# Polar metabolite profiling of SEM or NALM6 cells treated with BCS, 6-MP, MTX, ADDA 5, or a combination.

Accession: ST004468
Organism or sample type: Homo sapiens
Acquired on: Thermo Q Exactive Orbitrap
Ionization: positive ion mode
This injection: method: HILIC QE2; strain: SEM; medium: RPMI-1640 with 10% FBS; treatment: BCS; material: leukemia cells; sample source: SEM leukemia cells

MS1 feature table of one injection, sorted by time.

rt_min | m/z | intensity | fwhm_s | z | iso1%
5.77 | 294.154 | 1.0e5 | 7 | - | -
5.77 | 208.064 | 8.9e4 | 7 | - | -
5.80 | 245.076 | 8.2e5 | 14 | - | -
5.80 | 285.071 | 7.2e5 | 14 | 1 | 14
5.80 | 309.126 | 3.4e5 | 13 | - | -
5.80 | 112.051 | 3.0e5 | 20 | - | -
5.80 | 217.097 | 2.6e5 | 19 | - | -
5.80 | 359.108 | 2.2e5 | 36 | - | -
5.80 | 108.044 | 1.7e5 | 23 | - | -
5.80 | 511.138 | 9.8e4 | 12 | - | -
5.82 | 144.982 | 8.0e5 | 111 | - | -
5.82 | 171.076 | 6.6e5 | 51 | - | -
5.82 | 199.983 | 2.0e5 | 13 | - | -
5.82 | 243.050 | 1.7e5 | 25 | - | -
5.82 | 316.066 | 1.5e5 | 20 | - | -
5.82 | 138.122 | 1.1e5 | 13 | - | -
5.82 | 371.108 | 1.0e5 | 10 | - | -
5.82 | 301.041 | 9.4e4 | 14 | - | -
5.82 | 360.092 | 8.7e4 | 10 | - | -
5.85 | 399.103 | 4.3e5 | 14 | 1 | 20
5.85 | 146.980 | 3.6e5 | 62 | - | -
5.85 | 526.022 | 3.3e5 | 14 | - | -
5.85 | 361.124 | 3.2e5 | 52 | - | -
5.85 | 286.091 | 3.0e5 | 32 | - | -
5.85 | 188.092 | 3.0e5 | 13 | - | -
5.85 | 269.077 | 2.9e5 | 22 | - | -
5.85 | 159.048 | 2.4e5 | 20 | - | -
5.85 | 140.071 | 1.9e5 | 20 | - | -
5.85 | 217.118 | 1.7e5 | 25 | - | -
5.85 | 444.124 | 1.5e5 | 10 | - | -
5.85 | 413.082 | 1.5e5 | 13 | - | -
5.85 | 254.066 | 1.4e5 | 55 | - | -
5.85 | 348.064 | 9.8e4 | 19 | - | -
5.85 | 328.111 | 9.6e4 | 80 | - | -
5.85 | 157.050 | 9.5e4 | 29 | - | -
5.85 | 620.063 | 8.9e4 | 10 | - | -
5.85 | 778.971 | 8.6e4 | 19 | - | -
5.87 | 138.116 | 8.7e5 | 20 | - | -
5.87 | 346.978 | 3.3e5 | 29 | - | -
5.87 | 348.994 | 2.3e5 | 33 | - | -
